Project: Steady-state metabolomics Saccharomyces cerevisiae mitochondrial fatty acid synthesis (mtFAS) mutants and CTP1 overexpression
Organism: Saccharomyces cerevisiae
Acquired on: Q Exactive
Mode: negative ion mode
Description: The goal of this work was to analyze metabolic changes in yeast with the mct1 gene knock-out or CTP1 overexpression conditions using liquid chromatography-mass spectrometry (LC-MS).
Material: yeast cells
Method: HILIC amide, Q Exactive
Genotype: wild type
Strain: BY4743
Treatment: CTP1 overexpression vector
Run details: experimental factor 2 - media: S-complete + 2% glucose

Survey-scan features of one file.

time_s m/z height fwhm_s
294 239.069 4.0e6 2
294 240.100 3.7e6 2
294 94.041 3.7e6 1
294 218.068 3.6e6 2
294 135.057 3.6e6 2
294 250.085 3.6e6 3
294 165.078 3.6e6 2
294 190.062 3.5e6 2
294 242.105 3.5e6 2
294 176.094 3.4e6 2
294 152.047 3.4e6 2
294 215.069 3.4e6 2
294 215.105 3.2e6 2
294 94.005 3.2e6 1
294 269.116 3.2e6 2
294 125.036 3.1e6 3
294 253.121 3.1e6 2
294 173.058 3.1e6 3
294 262.085 3.0e6 2
294 218.105 3.0e6 3
294 186.067 3.0e6 2
294 216.053 3.0e6 2
294 450.263 4.9e6 3
296 82.041 9.5e6 1
296 82.030 6.1e6 1
297 82.041 5.8e6 1
297 107.038 3.9e6 4
297 82.030 5.6e6 2
299 82.041 6.2e6 2
299 134.895 6.3e6 1
299 535.316 1.3e7 3
299 478.294 1.2e7 5
299 552.331 1.1e7 3
299 538.315 8.1e6 2
299 528.287 7.7e6 3
300 250.085 4.9e6 3
300 291.111 4.9e6 2
300 282.111 4.4e6 3
300 267.100 4.3e6 6
300 257.116 4.2e6 4
300 309.122 3.9e6 1
300 254.116 3.5e6 4
300 263.105 3.3e6 4
300 241.121 3.3e6 5
300 256.084 3.1e6 2
300 280.132 3.1e6 4
300 265.121 3.0e6 3
300 277.095 3.0e6 3
301 237.090 1.1e7 4
301 252.100 1.1e7 4
301 161.084 1.0e7 6
301 133.041 9.9e6 7
301 174.079 9.7e6 5
301 82.041 8.8e6 1
301 239.105 8.1e6 5
301 121.041 7.8e6 7
301 188.094 7.1e6 7
301 96.057 7.0e6 2
301 255.100 7.0e6 4
301 226.074 6.6e6 5
301 201.090 6.6e6 4
301 135.068 6.6e6 3
301 227.105 6.5e6 4
301 160.063 6.3e6 4
301 266.116 5.8e6 5
301 243.100 5.7e6 4
301 224.094 5.6e6 5
301 253.084 5.6e6 2
301 158.073 5.1e6 4
301 251.105 5.0e6 5
301 117.021 4.9e6 35
301 141.021 4.8e6 22
301 227.069 4.7e6 3
301 82.030 4.6e6 3
301 214.110 4.4e6 4
301 144.021 4.4e6 4
301 197.058 4.3e6 4
301 278.116 4.2e6 2
301 134.073 4.2e6 6
301 305.127 4.0e6 4
301 222.079 3.9e6 3
301 240.100 3.9e6 3
301 217.073 3.6e6 2
301 280.095 3.5e6 2
301 226.085 3.5e6 3
301 215.105 3.4e6 3
301 293.127 3.4e6 4
301 176.094 3.4e6 2
301 165.042 3.3e6 3
301 269.116 3.3e6 2
301 226.110 3.3e6 5
301 294.111 3.2e6 3
301 242.105 3.2e6 5
301 262.085 3.2e6 3
301 94.041 3.1e6 3
301 296.127 3.0e6 4
301 188.047 3.0e6 3
301 276.100 3.0e6 5
301 97.041 3.0e6 3
301 232.084 3.0e6 4
302 202.074 1.2e7 4
302 155.037 1.1e7 4
302 223.074 9.9e6 4
302 123.057 8.6e6 4
302 148.063 7.6e6 4
302 162.079 6.7e6 3
302 110.036 6.2e6 5
302 108.021 5.5e6 21
302 174.067 5.4e6 5
302 135.020 5.2e6 12
302 203.058 5.0e6 3
302 81.046 4.8e6 4
302 138.068 4.7e6 3
302 230.105 4.2e6 4
302 279.111 4.2e6 3
302 215.069 4.2e6 4
302 203.094 4.2e6 3
302 230.068 4.0e6 2
302 119.037 3.9e6 5
302 213.079 3.9e6 6
302 173.066 3.7e6 3
302 125.036 3.7e6 3
302 94.005 3.7e6 1
302 134.895 3.6e6 2
302 173.058 3.3e6 5
302 209.058 3.2e6 3
302 224.058 3.2e6 4
302 172.071 3.2e6 4
302 82.041 9.3e6 1
302 82.030 4.3e6 1
302 190.062 3.7e6 6
302 197.047 3.4e6 2
302 166.062 3.3e6 13
304 131.041 4.0e6 12
305 134.042 3.6e6 2
306 82.041 8.5e6 4
306 82.030 5.6e6 4
306 107.038 5.1e6 2
306 538.315 5.8e6 3
306 627.364 4.5e6 2
308 135.045 7.5e6 2
308 82.030 5.0e6 2
308 238.085 6.2e6 2
308 251.105 5.9e6 2
308 264.100 5.6e6 2
308 181.052 5.0e6 6
308 278.116 4.4e6 2
308 240.100 4.2e6 2
308 134.060 3.9e6 5
308 249.090 3.9e6 3
308 132.040 3.7e6 6
308 208.063 3.4e6 3
308 254.116 3.1e6 2
308 305.127 3.1e6 2
308 123.068 3.1e6 2
308 294.111 3.1e6 2
308 303.111 3.0e6 2
308 215.094 3.0e6 4
310 85.005 8.4e6 10
310 124.052 1.5e7 13
310 150.068 1.1e7 13
310 99.020 4.8e6 10
311 82.030 7.0e6 4
311 111.020 6.7e6 5
311 102.010 4.1e6 5
311 144.044 3.9e6 22
311 94.005 3.3e6 2
312 627.365 3.8e6 2
314 135.045 9.0e6 1
314 82.030 6.3e6 1
314 94.005 3.0e6 1
315 252.100 1.1e7 3
315 89.015 1.0e7 59
315 212.094 9.7e6 2
315 82.041 8.5e6 3
315 174.079 8.4e6 4
315 228.089 7.7e6 3
315 239.105 7.7e6 3
315 241.085 7.2e6 3
315 212.058 7.0e6 3
315 201.090 6.6e6 3
315 191.058 6.3e6 4
315 264.100 5.9e6 2
315 224.094 5.8e6 2
315 266.116 5.8e6 2
315 181.052 5.4e6 3
315 239.069 5.1e6 2
315 203.058 5.0e6 3
315 195.068 4.5e6 4
315 267.100 4.4e6 2
315 268.095 4.4e6 3
315 240.100 4.0e6 2
315 214.110 3.6e6 3
315 269.116 3.6e6 2
315 257.116 3.4e6 2
315 235.074 3.3e6 3
315 265.084 3.2e6 2
315 201.042 3.1e6 2
315 188.047 3.1e6 2
315 147.057 3.0e6 3
